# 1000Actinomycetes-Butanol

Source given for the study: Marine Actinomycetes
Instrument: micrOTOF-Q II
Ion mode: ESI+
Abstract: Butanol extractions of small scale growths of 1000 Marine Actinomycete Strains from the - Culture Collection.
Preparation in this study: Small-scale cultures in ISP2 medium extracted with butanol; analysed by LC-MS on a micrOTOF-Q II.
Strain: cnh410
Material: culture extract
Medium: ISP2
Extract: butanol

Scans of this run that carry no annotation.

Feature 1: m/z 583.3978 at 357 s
ProductMz	Rel. Int.
401.203	5
581.370	8
583.399	100

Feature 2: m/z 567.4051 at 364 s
ProductMz	Rel. Int.
263.201	4
277.216	6
313.184	93
314.186	16
315.179	5
327.197	100
328.197	17
329.197	8
563.372	5
564.381	7
565.418	5
567.404	95

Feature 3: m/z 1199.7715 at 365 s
ProductMz	Rel. Int.
921.583	2
1197.770	9
1199.775	100

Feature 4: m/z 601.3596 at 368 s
ProductMz	Rel. Int.
601.356	100

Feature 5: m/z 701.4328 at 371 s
ProductMz	Rel. Int.
226.950	6
362.930	3
701.432	100

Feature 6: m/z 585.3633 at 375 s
ProductMz	Rel. Int.
226.950	5
295.171	6
306.127	8
312.173	40
313.183	100
314.186	26
315.177	11
345.155	90
346.152	18
347.154	12
418.248	6
474.301	14
530.376	8
585.370	25

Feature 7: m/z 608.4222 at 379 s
ProductMz	Rel. Int.
605.148	2
608.420	100

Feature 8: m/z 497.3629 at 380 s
ProductMz	Rel. Int.
226.955	4
263.204	2
329.175	7
495.410	3
497.362	100

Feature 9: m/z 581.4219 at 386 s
ProductMz	Rel. Int.
291.230	5
313.182	82
314.185	5
315.171	6
341.214	68
342.219	17
343.209	7
581.419	100

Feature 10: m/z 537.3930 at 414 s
ProductMz	Rel. Int.
537.393	100

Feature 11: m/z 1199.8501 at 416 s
ProductMz	Rel. Int.
537.396	100
538.399	36
539.396	9
685.436	29
686.438	13

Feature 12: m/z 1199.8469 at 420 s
ProductMz	Rel. Int.
537.397	100
538.400	29
539.397	7
685.436	25
686.441	11

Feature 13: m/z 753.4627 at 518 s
ProductMz	Rel. Int.
585.275	3
753.464	100

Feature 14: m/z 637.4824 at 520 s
ProductMz	Rel. Int.
226.952	12
263.197	3
313.183	57
314.185	8
315.179	4
347.295	6
397.276	56
398.276	19
399.279	3
637.483	100

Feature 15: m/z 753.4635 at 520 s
ProductMz	Rel. Int.
585.277	6
753.466	100
